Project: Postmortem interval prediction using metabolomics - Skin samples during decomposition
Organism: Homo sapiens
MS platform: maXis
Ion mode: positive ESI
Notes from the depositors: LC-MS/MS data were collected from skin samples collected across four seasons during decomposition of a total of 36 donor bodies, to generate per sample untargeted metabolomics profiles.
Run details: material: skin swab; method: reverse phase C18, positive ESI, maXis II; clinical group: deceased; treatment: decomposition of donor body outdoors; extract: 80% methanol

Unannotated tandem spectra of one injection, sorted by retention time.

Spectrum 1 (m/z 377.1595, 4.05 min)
strong (>30%): 105.0337 160.9899 258.0999 313.0912
medium (5-30%): 149.0588 163.0765 179.0000 215.0209 249.1022 295.0817

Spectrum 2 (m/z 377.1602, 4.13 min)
strong (>30%): 149.0647 169.0767 183.0851 191.0598 198.0132 215.0101 258.0632 258.0994 277.0725 295.0860

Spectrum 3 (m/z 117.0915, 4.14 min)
strong (>30%): 89.0317 117.0943

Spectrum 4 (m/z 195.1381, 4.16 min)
strong (>30%): 195.1356
medium (5-30%): 93.0703 95.0759 111.0792 117.0704 121.0962 135.1168 147.1270 149.1163 149.1280

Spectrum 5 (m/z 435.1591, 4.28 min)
strong (>30%): 227.1275 245.1373 415.2301
medium (5-30%): 97.1031 125.0978 171.1007 189.1107 246.1400 397.2140 416.2342

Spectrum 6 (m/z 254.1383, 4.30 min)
strong (>30%): 115.0742 163.0747 239.1341
medium (5-30%): 109.0752 117.0775 180.1127 235.1527 235.1699 237.0914 238.1098

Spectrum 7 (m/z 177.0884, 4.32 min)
strong (>30%): 177.0876
medium (5-30%): 155.0006

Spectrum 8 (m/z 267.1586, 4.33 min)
strong (>30%): 267.1547
medium (5-30%): 109.0780 163.1009 171.9733 187.0727 209.1567 237.0777 247.1569 251.1903 261.1298

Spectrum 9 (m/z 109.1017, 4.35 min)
strong (>30%): 109.1012
medium (5-30%): 108.0964

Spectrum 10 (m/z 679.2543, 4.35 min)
strong (>30%): 337.1032 365.1346 366.1416
medium (5-30%): 335.1924 338.1115 365.0475 367.1274
weak (<5%): 341.1945 421.1930 471.1931

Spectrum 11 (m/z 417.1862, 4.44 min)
strong (>30%): 417.1881
medium (5-30%): 95.0869 102.0672 163.0753 227.1244 233.0737 261.0732 353.2190 382.2835 385.2376

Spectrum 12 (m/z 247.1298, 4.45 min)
strong (>30%): 105.0370 179.8289 193.1171 197.0187 204.0428

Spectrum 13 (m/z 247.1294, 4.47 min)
strong (>30%): 247.1317
medium (5-30%): 123.0756 127.1122 155.0662 179.0682 186.1516 229.1904 241.8873 245.1151

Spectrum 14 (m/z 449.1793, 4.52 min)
strong (>30%): 449.1764
medium (5-30%): 203.1288 241.1456 333.0874 429.2484 447.2286 447.2714
weak (<5%): 245.1387 369.1463 429.1716

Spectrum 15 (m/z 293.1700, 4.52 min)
strong (>30%): 123.0425 165.1304 183.0766 183.0990 194.1408 235.1302 257.1960 275.1686 277.2164 293.1678

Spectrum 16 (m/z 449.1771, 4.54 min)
strong (>30%): 449.1744
medium (5-30%): 163.0722 167.0795 259.1527 267.0612 333.0695 333.0971 337.0089 447.1390 447.2014

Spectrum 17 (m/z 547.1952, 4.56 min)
strong (>30%): 337.1052
medium (5-30%): 125.0920 195.0643 233.0810 311.1899 337.0269 338.1082 386.0707 388.1494 545.2381

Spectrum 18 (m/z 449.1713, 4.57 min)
strong (>30%): 449.1751
medium (5-30%): 227.1271 233.0879 241.1452 411.2533 429.1930 429.2373 430.2404 447.1994 447.2361

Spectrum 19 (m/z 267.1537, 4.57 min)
strong (>30%): 267.1521
medium (5-30%): 99.0431 147.0896 154.0526 181.0817 219.1075 233.1251 233.1528 251.1828 251.2063

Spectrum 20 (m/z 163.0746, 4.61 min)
strong (>30%): 105.0341 163.0715
medium (5-30%): 105.0151
weak (<5%): 83.9261

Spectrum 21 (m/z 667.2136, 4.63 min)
strong (>30%): 337.1060 353.0953 354.0959
medium (5-30%): 91.0080 209.0652 285.1998 338.0878 351.1844 459.2168 665.3157

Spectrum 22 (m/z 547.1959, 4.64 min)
strong (>30%): 337.1058
medium (5-30%): 99.0472 233.0726 261.1101 311.1882 337.0453 338.0978 339.1082 418.2097 508.3632

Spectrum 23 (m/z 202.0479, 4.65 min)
strong (>30%): 202.0481
medium (5-30%): 134.0145 163.1081

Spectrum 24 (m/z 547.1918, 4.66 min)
strong (>30%): 337.1047
medium (5-30%): 173.1438 233.0765 234.0528 338.1097 405.2462
weak (<5%): 93.0722 165.0901 245.0765 493.2858

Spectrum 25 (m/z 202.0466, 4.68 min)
strong (>30%): 202.0496
medium (5-30%): 117.0763

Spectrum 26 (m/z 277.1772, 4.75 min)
strong (>30%): 277.1732
medium (5-30%): 106.0447 171.1396 178.0626 191.0839 200.1032 201.1274 219.1392 257.0402 261.1687

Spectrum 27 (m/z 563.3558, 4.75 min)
strong (>30%): 213.1143 227.1239 323.1817 337.1098 373.2171 415.2351 511.3038 529.3094 561.3056 561.3556

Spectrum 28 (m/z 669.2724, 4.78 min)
strong (>30%): 669.2752
medium (5-30%): 113.0524 157.0954 169.0899 177.0704 337.1001 549.2144 550.2383 609.1876 609.2475

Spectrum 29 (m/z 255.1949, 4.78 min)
strong (>30%): 105.0335 117.0957 163.0760 237.1563 237.1784
medium (5-30%): 95.0759 109.0627 109.1040 219.1815 239.1128

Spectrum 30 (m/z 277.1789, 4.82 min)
strong (>30%): 106.0755 111.1175 121.0895 198.1093 205.1027 232.0894 233.1228 235.1527 241.0266 261.1882

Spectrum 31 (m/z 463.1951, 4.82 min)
strong (>30%): 463.1967
medium (5-30%): 209.1235 233.0563 243.0854 245.1328 301.1794 411.2814 444.2725 461.1866
weak (<5%): 417.1374

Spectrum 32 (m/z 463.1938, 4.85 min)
strong (>30%): 463.1916
medium (5-30%): 95.0922 101.0615 105.0325 233.0814 245.0751 269.1353 341.1454 348.1160 445.2913

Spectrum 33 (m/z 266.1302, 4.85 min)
strong (>30%): 89.0235 145.0823 146.0928 173.0808 201.0439 208.9830 219.0572 237.0544 247.1577 248.1483

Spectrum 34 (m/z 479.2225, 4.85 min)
strong (>30%): 233.0774
medium (5-30%): 234.0828 269.1350 477.2731
weak (<5%): 205.1226 244.0505 279.2335 310.0801 442.2967 463.2830

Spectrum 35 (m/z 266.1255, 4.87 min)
strong (>30%): 163.0751 172.0906 248.1556 249.1432 249.1810
medium (5-30%): 99.0702 192.0965 207.0976 216.9803 247.1479

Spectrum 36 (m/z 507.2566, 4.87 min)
strong (>30%): 261.1113
medium (5-30%): 139.0956 205.0716 261.0434 261.0630 262.1123 296.1664 504.3037 505.1963 505.2756

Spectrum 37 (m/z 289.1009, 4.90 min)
strong (>30%): 289.1035
medium (5-30%): 96.0898 107.0499 107.0729 109.0903 109.1065 165.0983 175.0566 209.0712 230.0727

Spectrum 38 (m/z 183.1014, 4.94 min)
strong (>30%): 113.0587 140.1116 155.9681 159.9787 165.0672 165.0922 165.1171 177.9811
medium (5-30%): 159.9257

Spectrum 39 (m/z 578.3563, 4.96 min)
strong (>30%): 227.1314 261.1021 337.1031 338.1100 355.1907 365.1370 373.2201 387.2437 561.3228 562.3297

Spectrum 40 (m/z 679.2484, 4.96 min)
strong (>30%): 337.1034 365.1346 366.1349
medium (5-30%): 337.0565 338.1060 367.1285
weak (<5%): 193.0968 230.0782 338.0381 431.1602

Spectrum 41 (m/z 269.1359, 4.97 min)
strong (>30%): 269.1345
medium (5-30%): 169.8060 178.1307 183.1015 190.1492 206.1088 210.2167 213.1091 252.2474 267.1694

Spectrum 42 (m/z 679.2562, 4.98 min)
strong (>30%): 337.1046 365.1380
medium (5-30%): 337.0481 338.1074 366.1420
weak (<5%): 163.0832 335.1937 383.1649 456.7031 677.4248

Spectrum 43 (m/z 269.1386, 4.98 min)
strong (>30%): 267.1561 269.1360
medium (5-30%): 105.0379 111.0422 136.0830 149.0610 224.1064 233.0670 241.1219 251.2047

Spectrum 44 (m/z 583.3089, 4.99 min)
strong (>30%): 133.0454 337.1055 581.3821
medium (5-30%): 163.1059 223.1336 227.9120 337.0618 343.1396 421.2231 580.3514

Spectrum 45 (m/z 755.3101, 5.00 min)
strong (>30%): 755.3127
medium (5-30%): 169.1026 195.1148 245.0959 515.2205 635.2571 695.2428 695.2818 695.3160 753.2625

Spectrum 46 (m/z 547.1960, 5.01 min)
strong (>30%): 307.0937 337.1058
medium (5-30%): 233.0777 235.1290 293.2007 308.0755 308.1033 335.2216 338.1101 545.3396

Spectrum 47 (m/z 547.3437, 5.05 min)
strong (>30%): 337.1047 359.2404 387.2326 529.3423
medium (5-30%): 189.1079 227.1244 233.0738 245.1380 338.1049 387.1869

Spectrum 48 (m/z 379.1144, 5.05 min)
strong (>30%): 93.0720 149.0657 159.1002 169.0888 171.1223 173.1275 204.1326 211.1268 291.2154 331.1965

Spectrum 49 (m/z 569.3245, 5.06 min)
strong (>30%): 569.3320
medium (5-30%): 163.0751 225.1456 293.0703 359.2461 377.2228 409.2331 535.2846 553.2953 567.2959

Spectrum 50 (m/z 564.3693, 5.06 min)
strong (>30%): 163.0791 171.0974 245.1445 251.1280 335.1580 359.2341 387.2353 530.3386 561.3423 562.3482

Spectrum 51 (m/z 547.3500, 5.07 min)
strong (>30%): 337.1033 338.1082
medium (5-30%): 233.0829 234.0926 293.2148 337.2486 371.2337 387.2279 529.3178 545.3035

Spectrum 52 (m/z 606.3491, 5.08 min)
strong (>30%): 227.1272 261.1118 267.1591 337.0997 365.1348 366.1372 401.2236
medium (5-30%): 241.1482 291.1930 367.1534

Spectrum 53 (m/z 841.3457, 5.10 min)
strong (>30%): 781.3176 841.3420
medium (5-30%): 279.1757 339.1877 469.2500 481.2144 541.2496 601.2623 721.2811 782.3190

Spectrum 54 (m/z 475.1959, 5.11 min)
strong (>30%): 117.0932 149.0599 163.0752 193.0882 341.1038
medium (5-30%): 105.0291 233.0682 261.0888 309.1469 473.3010

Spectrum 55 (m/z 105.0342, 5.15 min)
strong (>30%): 105.0335
medium (5-30%): 104.0707 105.0047 105.0737

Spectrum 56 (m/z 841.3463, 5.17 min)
strong (>30%): 841.3386
medium (5-30%): 215.1431 237.1061 311.2501 339.2086 357.2005 661.2620 781.2366 781.3250 782.3411

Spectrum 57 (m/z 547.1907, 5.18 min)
strong (>30%): 337.1042
medium (5-30%): 233.0803 261.1203 335.2062 337.0583 338.1100 432.2823 527.3402 545.3277 545.3636

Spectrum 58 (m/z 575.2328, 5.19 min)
strong (>30%): 261.1139 337.1016 365.1369
medium (5-30%): 227.1304 338.0776 338.1148 399.2339 415.2269 557.3077 557.3417

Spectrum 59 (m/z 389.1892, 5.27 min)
strong (>30%): 389.1890
medium (5-30%): 109.1024 149.0304 168.0778 190.9552 267.0580 267.1432 341.1215 369.2101 369.2438

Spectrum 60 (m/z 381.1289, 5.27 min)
strong (>30%): 381.1262
medium (5-30%): 169.1066 191.0993 193.1539 194.9939 211.0995 221.1024 343.2262 363.2207 379.2470

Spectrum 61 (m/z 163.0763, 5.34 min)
strong (>30%): 163.0779
medium (5-30%): 104.9628 105.0348
weak (<5%): 140.0283

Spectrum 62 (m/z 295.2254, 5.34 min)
strong (>30%): 83.0490 93.0462 119.0885 179.1061 259.2077 277.2201 278.2179
medium (5-30%): 189.1136 193.1284 229.1122

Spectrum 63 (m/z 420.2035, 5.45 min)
strong (>30%): 149.0599 187.0202 215.0164 271.0824
medium (5-30%): 150.0658 159.0272 169.0117 243.0874 299.1503 345.1550

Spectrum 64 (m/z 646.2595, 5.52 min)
strong (>30%): 149.0592 315.1245 337.1036
medium (5-30%): 150.0577 316.1255 331.2051 332.1463 333.1573
weak (<5%): 333.1870 593.3381

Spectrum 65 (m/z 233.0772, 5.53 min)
strong (>30%): 233.0779
medium (5-30%): 232.1957 233.0108 233.0464 233.2219
weak (<5%): 232.9648 233.1855

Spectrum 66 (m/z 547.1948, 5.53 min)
strong (>30%): 337.1042
medium (5-30%): 233.0642 276.1777 337.0140 338.0395 338.1141 339.1125 513.2941 544.8998 545.3479

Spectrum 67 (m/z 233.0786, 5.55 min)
strong (>30%): 233.0788
weak (<5%): 104.9924 130.0194 152.1220 162.0597 163.0711 205.0139 215.0213

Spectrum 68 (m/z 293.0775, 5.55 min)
strong (>30%): 293.0811
medium (5-30%): 95.0858 123.1067 125.0960 147.0499 149.0531 179.1128 186.1151 275.1991 291.2032

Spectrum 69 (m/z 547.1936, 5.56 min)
strong (>30%): 337.1040
medium (5-30%): 233.0801 338.1002 339.1071 545.3197 545.3547
weak (<5%): 143.1130 251.1269 337.0272 367.1616

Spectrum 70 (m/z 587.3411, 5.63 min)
strong (>30%): 125.0999 189.1169 227.1296 337.0990 415.2236 569.3439 570.3351
medium (5-30%): 399.2351 551.3296 585.3420

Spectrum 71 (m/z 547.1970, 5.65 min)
strong (>30%): 337.1069
medium (5-30%): 233.0821 338.1044 545.1808
weak (<5%): 149.0603 234.0858 277.1041 336.9865 371.2156 545.3448

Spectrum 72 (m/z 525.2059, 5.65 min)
strong (>30%): 525.2084
medium (5-30%): 191.0716 207.1422 261.1011 269.0757 305.0705 409.1146 451.3025 511.4117 523.2800

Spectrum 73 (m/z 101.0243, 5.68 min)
strong (>30%): 101.0247
medium (5-30%): 100.0777

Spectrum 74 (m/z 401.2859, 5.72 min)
strong (>30%): 401.2879
medium (5-30%): 163.0660 345.1438
weak (<5%): 111.0748 147.0482 153.1191 176.0773 199.0676 271.0542 363.1795

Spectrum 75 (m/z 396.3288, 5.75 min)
strong (>30%): 133.0829 177.1107 379.2805 396.3306
medium (5-30%): 123.1222 143.0621 168.0777 175.0954 309.1739 380.2974

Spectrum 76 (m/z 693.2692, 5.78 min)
strong (>30%): 365.1362
medium (5-30%): 133.0887 211.1376 251.1253 337.0838 351.1223 366.1121 380.2557 657.4116 691.3942

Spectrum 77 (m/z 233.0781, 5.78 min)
strong (>30%): 101.0115 102.0279 158.0946 177.1456 178.9745 193.1210 197.0146 217.1929
medium (5-30%): 206.9684

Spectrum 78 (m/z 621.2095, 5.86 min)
strong (>30%): 337.1068
medium (5-30%): 335.2101 338.1005 339.1112 383.1560
weak (<5%): 195.1435 249.1189 337.2174 458.3418 462.3677

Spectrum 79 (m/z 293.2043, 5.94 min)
strong (>30%): 111.0718 141.1273 157.1070 196.9416 215.0042 232.1995 248.2200 261.2247 265.0883 275.1889

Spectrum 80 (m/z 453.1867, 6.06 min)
strong (>30%): 453.1852
medium (5-30%): 94.0632 173.0737 197.0051 261.2215 267.0705 305.1385 435.3377 437.3302 451.2895

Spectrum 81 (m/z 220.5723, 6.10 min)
strong (>30%): 105.0304 163.0752
medium (5-30%): 105.0058 106.0175 161.0897 162.1053 194.9656 215.0250
weak (<5%): 160.9892 164.0738

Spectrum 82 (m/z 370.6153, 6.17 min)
strong (>30%): 105.0314 163.0768
medium (5-30%): 99.0838 141.0736 197.1283 259.1332 350.2663
weak (<5%): 253.0166 324.2520 335.2570

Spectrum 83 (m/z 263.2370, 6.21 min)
strong (>30%): 95.0852 135.1222 139.1081 179.1803 219.2086 245.1155 245.2223
medium (5-30%): 115.1116 161.1291 180.1808

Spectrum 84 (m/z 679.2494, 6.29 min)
strong (>30%): 337.1035 365.1350 366.1367
medium (5-30%): 89.0610 133.0861 177.1124 247.2051 291.2215 338.1105 677.4442

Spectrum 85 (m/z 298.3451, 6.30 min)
strong (>30%): 298.3442
medium (5-30%): 279.2280
weak (<5%): 83.0794 95.0746 123.1082 153.1312 158.1947 186.2204 233.2096 280.2324

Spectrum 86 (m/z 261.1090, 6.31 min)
strong (>30%): 261.1066
medium (5-30%): 111.0495 139.0701 200.9998 225.1533 232.9939 257.0444 257.0702
weak (<5%): 168.9297

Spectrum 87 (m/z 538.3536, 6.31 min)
strong (>30%): 121.0657 133.0842 165.0931 177.1128 219.1228 221.1383 247.2096 291.2341 451.2287
medium (5-30%): 147.0814

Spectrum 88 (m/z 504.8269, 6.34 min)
strong (>30%): 87.0441 89.0614 105.0391 121.0646 133.0844 163.1099 165.0910 177.1123 321.1155 471.3521

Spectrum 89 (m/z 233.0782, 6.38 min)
strong (>30%): 233.0763
weak (<5%): 186.0916

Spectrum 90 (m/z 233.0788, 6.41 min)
strong (>30%): 233.0776
medium (5-30%): 95.0914 106.0395 135.1194 161.1187 174.0942 210.9499

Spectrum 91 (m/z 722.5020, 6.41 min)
strong (>30%): 184.0771 365.1350 366.1378 379.1528 722.5062
medium (5-30%): 133.0805 247.2045 365.0676 367.1335 380.1542

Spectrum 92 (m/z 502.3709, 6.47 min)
strong (>30%): 177.1092 247.2088 291.2293 359.2002 485.3531 486.3486
medium (5-30%): 89.0575 133.0853 149.1293 500.3185

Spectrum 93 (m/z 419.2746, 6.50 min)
strong (>30%): 163.0731 419.2762
medium (5-30%): 85.0923 105.0353 133.0846 163.0272 164.0808 177.1149 187.0140 239.1481

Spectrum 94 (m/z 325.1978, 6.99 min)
strong (>30%): 325.1963
medium (5-30%): 307.2672
weak (<5%): 105.0342 131.0911 186.2058 223.1428 269.1354 285.2907 289.2577 308.2476

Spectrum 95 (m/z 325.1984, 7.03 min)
strong (>30%): 325.1970
medium (5-30%): 186.2170
weak (<5%): 97.1069 167.0752 173.0505 205.1870 283.2619 307.1499 307.2599 323.1858

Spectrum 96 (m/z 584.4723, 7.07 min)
strong (>30%): 567.4458 584.4774
medium (5-30%): 97.0873 133.0837 183.1094 261.1270 285.2911 338.1140 371.2321 568.4466

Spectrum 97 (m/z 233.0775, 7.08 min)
strong (>30%): 233.0756
medium (5-30%): 105.0385
weak (<5%): 117.6422

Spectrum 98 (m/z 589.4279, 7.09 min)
strong (>30%): 589.4272
weak (<5%): 122.1062 197.2219 222.1048 237.1454 305.2493 411.3802 497.2732 571.4222 572.4800

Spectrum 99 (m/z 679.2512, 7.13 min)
strong (>30%): 337.1047 365.1335 677.4778
medium (5-30%): 338.1026 366.1410 677.4029
weak (<5%): 365.0397 367.1442 677.2305 677.3529

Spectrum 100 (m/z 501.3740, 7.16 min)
strong (>30%): 499.3765 501.3665
medium (5-30%): 169.0818 221.1000 236.1870 260.1447 261.1120 285.1695 481.3400 499.2903

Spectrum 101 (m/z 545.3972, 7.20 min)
strong (>30%): 545.4006
medium (5-30%): 123.0518 186.1215 233.0743 317.2368 337.1004 338.1041 527.3884 543.3541 543.3800

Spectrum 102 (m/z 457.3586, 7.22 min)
strong (>30%): 97.1005 225.0721 271.0982 271.1469 271.2417 317.2057 409.3282 439.2995 439.3441 455.3487

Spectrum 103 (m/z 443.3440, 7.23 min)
strong (>30%): 443.3399
medium (5-30%): 109.1067 151.1601 217.1264 233.0677 381.3053 384.2903 389.1757 425.3427 441.3560

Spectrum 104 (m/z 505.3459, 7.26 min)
strong (>30%): 505.3514
medium (5-30%): 101.0577 502.3795
weak (<5%): 117.0806 133.0883 175.1259 209.1526 297.2156 503.2692 503.3429

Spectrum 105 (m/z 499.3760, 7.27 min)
strong (>30%): 79.0466 97.0621 153.0547 173.1280 239.1695 337.1203 483.3489 497.2606 497.3617 497.4320

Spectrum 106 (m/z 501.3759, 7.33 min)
strong (>30%): 501.3779
medium (5-30%): 483.3792 498.2762 499.2675 499.3743
weak (<5%): 166.0937 171.0995 261.1118 317.1710 442.2089

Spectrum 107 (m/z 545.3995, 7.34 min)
strong (>30%): 337.1051 545.4070
medium (5-30%): 163.0773 177.0969 233.0799 240.1166 337.0608 338.1058 477.2053 543.3615

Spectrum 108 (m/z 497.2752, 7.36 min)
strong (>30%): 495.2555
medium (5-30%): 101.0622 133.0849 211.1286 211.1470 245.1381 295.2088 337.1149 365.1273 495.3318

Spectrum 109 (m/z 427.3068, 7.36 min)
strong (>30%): 427.3042
medium (5-30%): 99.0452 144.0635 171.1392 211.1428 289.2107 339.1595 391.3596 425.3226 425.3840

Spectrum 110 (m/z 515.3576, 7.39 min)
strong (>30%): 95.0843 135.0554 151.0937 153.1302 182.1682 223.0533 337.1666 383.1910 512.3036 513.3345

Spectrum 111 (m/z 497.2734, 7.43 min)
strong (>30%): 277.2123 497.2761
medium (5-30%): 137.0616 173.1273 184.1749 278.2159 353.1519 477.3567 479.3272 495.3736

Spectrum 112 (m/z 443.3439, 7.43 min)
strong (>30%): 95.0887 109.0995 119.0788 153.1254 190.1375 203.1849 209.1963 277.0899 315.0824 425.3578

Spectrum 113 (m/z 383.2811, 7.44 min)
strong (>30%): 383.2820
medium (5-30%): 109.0685 175.0397 175.1440 177.0872 213.1656 239.2258 270.1559 272.2198 381.0964

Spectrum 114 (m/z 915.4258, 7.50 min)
strong (>30%): 601.3059 602.3130
medium (5-30%): 179.0674 259.0351 315.0921 527.2079 601.1672 603.3167
weak (<5%): 443.1573 499.2500

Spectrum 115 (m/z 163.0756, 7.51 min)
strong (>30%): 163.0784
medium (5-30%): 105.0311 145.0680

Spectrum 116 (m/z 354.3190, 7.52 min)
strong (>30%): 97.1016 131.0875 135.1201 155.1142 191.1700 319.2191 331.3056 331.3311 354.3153
medium (5-30%): 179.1315

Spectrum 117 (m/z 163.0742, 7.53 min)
strong (>30%): 105.0308 163.0721
medium (5-30%): 105.0000

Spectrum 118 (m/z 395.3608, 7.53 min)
strong (>30%): 395.3615
medium (5-30%): 85.1046 91.0587 95.0847 105.0649 159.1062 180.1925 195.1237 231.2169 393.3076
